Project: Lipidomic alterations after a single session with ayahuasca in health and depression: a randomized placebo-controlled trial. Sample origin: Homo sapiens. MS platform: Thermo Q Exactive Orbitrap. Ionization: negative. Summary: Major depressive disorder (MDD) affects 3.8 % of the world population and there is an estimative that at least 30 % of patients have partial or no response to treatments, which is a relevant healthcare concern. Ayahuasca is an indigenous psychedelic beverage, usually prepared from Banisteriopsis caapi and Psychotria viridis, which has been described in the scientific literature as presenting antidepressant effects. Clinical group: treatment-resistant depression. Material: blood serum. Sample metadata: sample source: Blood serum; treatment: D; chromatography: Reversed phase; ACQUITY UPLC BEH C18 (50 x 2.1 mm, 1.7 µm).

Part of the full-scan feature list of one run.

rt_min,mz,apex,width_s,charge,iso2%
13.47,534.254,1.9e5,6,-,-
13.47,554.281,1.7e5,6,-,-
13.49,174.992,5.2e5,26,-,-
13.49,472.969,4.5e5,17,-,-
13.49,344.038,4.1e5,17,-,-
13.49,838.998,3.0e5,5,-,-
13.49,636.975,2.4e5,18,-,-
13.49,361.187,1.8e5,8,-,-
13.50,674.993,5.7e5,10,1,-
13.50,425.040,3.8e5,6,-,-
13.50,375.166,2.1e5,9,-,-
13.50,531.317,2.1e5,6,-,-
13.50,698.991,1.7e5,5,-,-
13.50,296.065,1.7e5,7,-,-
13.51,345.034,3.5e5,15,-,-
13.51,502.028,2.8e5,9,-,-
13.51,452.213,2.7e5,9,-,-
13.51,517.301,2.7e5,11,-,-
13.51,113.061,2.5e5,17,-,-
13.51,583.029,2.3e5,6,-,-
13.51,469.220,1.9e5,8,-,-
13.51,159.103,1.5e5,11,-,-
13.51,561.327,1.5e5,9,-,-
13.51,459.224,1.5e5,6,-,-
13.52,467.313,3.2e5,7,-,-
13.52,391.197,2.9e5,7,-,-
13.52,264.161,2.6e5,7,-,-
13.52,451.210,2.4e5,10,-,-
13.52,520.277,2.1e5,6,-,-
13.52,493.338,2.1e5,6,-,-
13.52,411.179,1.9e5,10,-,-
13.52,514.305,1.9e5,12,-,-
13.52,550.251,1.9e5,7,-,-
13.52,392.156,1.7e5,6,-,-
13.52,218.043,1.7e5,7,-,-
13.52,531.281,1.7e5,9,-,-
13.52,471.260,1.6e5,7,-,-
13.53,536.974,5.3e5,12,-,-
13.53,189.979,3.6e5,17,-,-
13.53,219.999,3.5e5,19,-,-
13.53,415.197,2.9e5,21,-,-
13.53,630.958,2.2e5,17,-,-
13.53,457.281,2.1e5,7,-,-
13.53,327.181,2.1e5,20,-,-
13.53,200.950,1.6e5,6,-,-
13.53,377.218,1.3e5,5,-,-
13.55,594.313,2.7e5,12,-,-
13.55,683.593,2.7e5,7,-,-
13.55,389.182,2.5e5,12,-,-
13.55,552.266,2.4e5,15,-,-
13.55,429.213,2.2e5,6,-,-
13.55,131.071,1.9e5,18,-,-
13.56,221.999,4.3e5,16,-,-
13.56,375.202,3.2e5,16,-,-
13.56,162.020,2.9e5,10,-,-
13.56,447.224,2.5e5,10,-,-
13.56,389.218,2.4e5,12,-,-
13.56,421.051,2.3e5,9,-,-
13.56,433.244,2.1e5,15,-,-
13.56,194.928,2.0e5,7,-,-
13.56,333.192,1.7e5,15,-,-
13.56,373.223,1.7e5,9,-,-
13.56,848.958,1.7e5,10,-,-
13.56,375.239,1.7e5,11,-,-
13.56,538.250,1.6e5,7,-,-
13.56,345.192,1.6e5,5,-,-
13.57,757.998,2.5e5,13,-,-
13.57,480.245,2.2e5,7,-,-
13.57,473.238,2.0e5,8,-,-
13.57,343.176,1.9e5,10,-,-
13.57,419.265,1.9e5,8,-,-
13.57,461.276,1.8e5,15,-,-
13.57,443.228,1.8e5,7,-,-
13.57,399.239,1.8e5,7,-,-
13.58,125.899,2.9e5,9,-,-
13.58,475.255,2.5e5,14,-,-
13.58,212.129,1.4e5,9,-,-
13.58,357.155,1.2e5,6,-,-
13.58,303.181,1.1e5,4,-,-
13.60,264.946,4.1e5,25,-,-
13.60,217.021,3.0e5,13,-,-
13.60,359.208,2.7e5,11,-,-
13.60,477.270,2.6e5,7,-,-
13.60,450.198,2.4e5,11,-,-
13.60,433.208,2.2e5,17,-,-
13.60,385.002,1.3e5,7,-,-
13.61,347.171,2.4e5,17,-,-
13.61,487.254,1.6e5,5,-,-
13.61,403.270,1.5e5,13,-,-
13.62,775.613,3.8e5,12,-,-
13.62,136.863,3.6e5,14,-,-
13.62,489.270,3.3e5,20,-,-
13.62,503.286,2.5e5,16,-,-
13.62,423.179,2.1e5,15,-,-
13.62,589.359,2.0e5,5,-,-
13.62,457.244,1.8e5,8,-,-
13.63,216.989,5.5e5,12,-,-
13.63,459.260,3.0e5,7,-,-
13.63,455.206,1.8e5,5,-,-
13.63,429.249,1.8e5,13,-,-
13.63,407.184,1.7e5,10,-,-
13.63,541.003,1.5e5,9,-,-
13.63,211.098,1.2e5,5,-,-
13.63,359.084,1.2e5,7,-,-
13.63,188.010,1.2e5,12,-,-
13.65,275.150,2.0e5,4,-,-
13.65,510.255,1.9e5,10,-,-
13.65,522.255,1.8e5,4,-,-
13.65,159.976,1.6e5,8,-,-
13.65,363.202,1.5e5,7,-,-
13.65,475.291,1.3e5,9,-,-
13.65,224.023,1.3e5,9,-,-
13.65,287.150,9.2e4,7,-,-
13.66,234.976,5.2e5,34,-,-
13.66,216.916,4.7e5,7,-,-
13.67,606.985,1.8e5,5,-,-
13.67,375.166,1.8e5,8,-,-
13.67,401.181,1.5e5,5,-,-
13.67,779.993,1.5e5,4,-,-
13.67,141.024,1.4e5,10,-,-
13.67,459.223,1.4e5,10,-,-
13.67,283.228,1.1e5,18,-,-
13.68,127.897,2.0e5,10,-,-
13.68,627.017,1.4e5,4,-,-
13.69,141.012,3.0e5,10,-,-
13.71,125.900,3.7e5,10,-,-
13.71,141.011,3.5e5,10,-,-
13.71,216.920,2.8e5,7,-,-
13.72,174.002,3.2e5,6,-,-
13.72,247.014,2.7e5,7,-,-
13.72,459.970,1.2e5,4,-,-
13.73,171.027,1.8e5,6,-,-
13.73,383.984,1.8e5,7,-,-
13.73,140.973,1.2e5,13,-,-
13.74,440.937,2.3e5,4,-,-
13.74,674.913,1.6e5,4,-,-
13.76,434.920,3.6e5,5,-,-
13.76,516.923,2.8e5,4,-,-
13.76,214.988,1.4e5,4,-,-
13.77,352.917,4.7e5,5,-,-
13.77,117.019,3.2e5,7,-,-
13.77,282.948,2.5e5,7,-,-
13.77,213.016,1.8e5,8,-,-
13.77,260.954,1.3e5,4,-,-
13.77,336.860,1.1e5,4,-,-
13.78,358.934,3.8e5,6,-,-
13.78,178.963,3.1e5,7,-,-
13.78,216.909,1.3e5,3,-,-
13.78,147.963,1.3e5,15,-,-
13.78,592.909,1.0e5,4,-,-
13.78,213.077,9.7e4,4,-,-
13.78,313.239,9.1e4,14,-,-
13.79,148.970,2.4e5,13,-,-
13.79,212.835,1.1e5,10,-,-
13.79,292.905,9.6e4,5,-,-
13.82,141.012,1.3e5,4,-,-
13.82,217.086,1.2e5,7,-,-
13.83,146.960,1.1e5,10,-,-
13.83,301.129,1.0e5,13,-,-
13.84,153.092,1.2e5,11,-,-
13.84,282.252,1.0e5,9,-,-
13.85,225.796,1.2e5,9,-,-
13.85,216.919,1.2e5,6,-,-
13.85,390.312,9.1e4,5,-,-
13.92,361.187,9.0e4,12,-,-
